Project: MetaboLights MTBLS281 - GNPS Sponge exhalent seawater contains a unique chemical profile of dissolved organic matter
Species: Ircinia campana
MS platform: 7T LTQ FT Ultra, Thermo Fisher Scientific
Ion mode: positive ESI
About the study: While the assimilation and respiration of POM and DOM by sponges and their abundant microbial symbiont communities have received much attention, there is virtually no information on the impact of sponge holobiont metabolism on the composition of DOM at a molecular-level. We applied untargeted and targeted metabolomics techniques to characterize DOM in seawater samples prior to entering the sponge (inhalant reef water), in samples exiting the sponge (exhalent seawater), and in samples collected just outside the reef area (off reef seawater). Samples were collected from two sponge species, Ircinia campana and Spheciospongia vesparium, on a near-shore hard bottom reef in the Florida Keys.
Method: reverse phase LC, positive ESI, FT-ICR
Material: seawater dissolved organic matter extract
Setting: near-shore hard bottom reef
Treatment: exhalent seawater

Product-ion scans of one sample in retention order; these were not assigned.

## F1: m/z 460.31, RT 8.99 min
ProductMz | 415.142 | 416.238 | 424.988 | 441.288 | 442.106 | 443.093
Abundance | 1.000 | 0.041 | 0.040 | 0.033 | 0.206 | 0.128

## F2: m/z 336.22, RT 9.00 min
ProductMz | 236.144 | 246.264 | 272.218 | 274.225 | 276.267 | 289.095 | 290.156 | 292.197 | 300.157 | 301.152 | 318.194 | 319.134
Abundance | 0.033 | 0.031 | 0.102 | 0.040 | 0.039 | 0.056 | 0.186 | 0.098 | 0.201 | 0.041 | 1.000 | 0.172

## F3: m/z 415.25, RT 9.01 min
ProductMz | 132.989 | 175.174 | 177.057 | 221.085 | 265.070 | 270.277 | 283.202 | 309.134 | 327.142 | 353.175 | 355.191 | 356.148 | 369.123 | 370.185 | 371.175 | 372.178 | 373.012 | 379.024 | 380.115 | 383.038 | 396.350 | 397.126 | 398.098 | 406.487
Abundance | 0.611 | 0.040 | 0.448 | 0.190 | 0.143 | 0.036 | 0.069 | 0.178 | 0.238 | 0.092 | 0.075 | 0.044 | 0.092 | 0.080 | 0.460 | 0.079 | 0.034 | 0.089 | 0.095 | 0.084 | 0.091 | 1.000 | 0.387 | 0.088

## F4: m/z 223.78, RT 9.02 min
ProductMz | 87.987 | 94.901 | 102.917 | 108.972 | 116.016 | 117.004 | 125.921 | 128.077 | 130.067 | 135.109 | 145.101 | 147.014 | 148.193 | 148.974 | 150.045 | 153.009 | 162.178 | 163.154 | 163.995 | 165.112 | 168.017 | 177.033 | 178.183 | 179.155 | 180.080 | 181.008 | 182.055 | 182.998 | 192.122 | 192.983 | 195.030 | 196.080 | 205.003 | 206.042 | 207.012 | 208.084
Abundance | 0.046 | 0.035 | 0.036 | 0.098 | 0.105 | 0.053 | 0.037 | 0.626 | 0.445 | 0.036 | 0.031 | 0.083 | 0.083 | 0.187 | 0.093 | 0.034 | 0.034 | 0.147 | 0.127 | 0.085 | 0.140 | 0.188 | 0.154 | 0.087 | 0.074 | 0.128 | 0.066 | 0.065 | 0.057 | 0.034 | 0.173 | 0.116 | 1.000 | 0.988 | 0.100 | 0.043

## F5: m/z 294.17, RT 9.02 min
ProductMz | 115.932 | 117.032 | 118.926 | 134.062 | 160.819 | 162.145 | 174.116 | 208.107 | 232.136 | 233.054 | 234.048 | 248.116 | 249.199 | 250.117 | 252.027 | 257.959 | 262.024 | 264.209 | 265.032 | 266.086 | 275.190 | 276.125 | 277.061
Abundance | 0.068 | 0.093 | 0.231 | 0.059 | 0.118 | 0.032 | 0.095 | 0.034 | 0.075 | 0.034 | 0.088 | 0.153 | 0.075 | 0.097 | 1.000 | 0.058 | 0.032 | 0.035 | 0.031 | 0.075 | 0.165 | 0.823 | 0.110

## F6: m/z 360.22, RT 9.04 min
ProductMz | 188.165 | 206.096 | 207.143 | 216.095 | 217.259 | 229.090 | 259.054 | 261.044 | 280.127 | 286.175 | 287.121 | 287.951 | 296.115 | 299.331 | 300.244 | 301.221 | 314.149 | 315.155 | 316.169 | 317.137 | 324.106 | 328.164 | 332.159 | 341.205 | 342.159 | 343.106 | 351.188
Abundance | 0.038 | 0.032 | 0.038 | 0.049 | 0.031 | 0.095 | 0.041 | 0.031 | 0.032 | 0.091 | 0.051 | 0.031 | 0.049 | 0.051 | 0.086 | 0.031 | 0.244 | 0.103 | 0.194 | 0.066 | 0.169 | 0.049 | 0.047 | 0.050 | 1.000 | 0.391 | 0.053

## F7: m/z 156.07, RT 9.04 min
ProductMz | 73.048 | 86.001 | 95.933 | 97.006 | 109.963 | 110.981 | 111.932 | 113.897 | 114.902 | 128.055 | 137.952 | 138.867
Abundance | 0.109 | 0.047 | 0.095 | 0.035 | 0.326 | 0.042 | 0.040 | 1.000 | 0.048 | 0.167 | 0.622 | 0.048

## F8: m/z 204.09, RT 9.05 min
ProductMz | 125.947 | 137.964 | 143.976 | 161.970 | 168.002 | 171.963 | 176.063 | 185.975
Abundance | 0.468 | 0.053 | 0.060 | 0.067 | 0.339 | 0.172 | 0.123 | 1.000

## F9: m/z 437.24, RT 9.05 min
ProductMz | 313.365 | 337.258 | 347.195 | 348.114 | 349.101 | 354.943 | 360.217 | 375.108 | 376.239 | 377.966 | 379.240 | 391.144 | 392.238 | 393.148 | 394.153 | 401.073 | 402.225 | 405.181 | 409.148 | 418.204 | 419.142 | 420.108 | 428.234
Abundance | 0.040 | 0.032 | 0.034 | 0.032 | 0.031 | 0.031 | 0.034 | 0.068 | 0.058 | 0.061 | 0.032 | 0.128 | 0.115 | 0.173 | 0.057 | 0.141 | 0.060 | 0.055 | 0.044 | 0.137 | 1.000 | 0.345 | 0.068

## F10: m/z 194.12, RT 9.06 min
ProductMz | 148.028 | 166.054 | 175.962
Abundance | 0.359 | 0.094 | 1.000

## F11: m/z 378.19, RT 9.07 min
ProductMz | 290.223 | 316.111 | 332.196 | 333.137 | 334.178 | 335.161 | 342.146 | 359.159 | 360.134 | 361.186
Abundance | 0.043 | 0.050 | 0.080 | 0.038 | 0.125 | 0.039 | 0.046 | 0.099 | 1.000 | 0.260

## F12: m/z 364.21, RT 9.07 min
ProductMz | 183.225 | 219.230 | 220.220 | 276.078 | 290.254 | 300.215 | 302.155 | 303.079 | 304.220 | 305.187 | 306.307 | 318.220 | 319.200 | 320.225 | 321.193 | 328.143 | 329.268 | 332.017 | 336.173 | 345.208 | 346.130 | 347.099 | 354.670 | 355.266
Abundance | 0.032 | 0.031 | 0.031 | 0.034 | 0.047 | 0.043 | 0.083 | 0.038 | 0.053 | 0.040 | 0.079 | 0.100 | 0.109 | 0.124 | 0.049 | 0.115 | 0.063 | 0.036 | 0.047 | 0.094 | 1.000 | 0.290 | 0.054 | 0.047
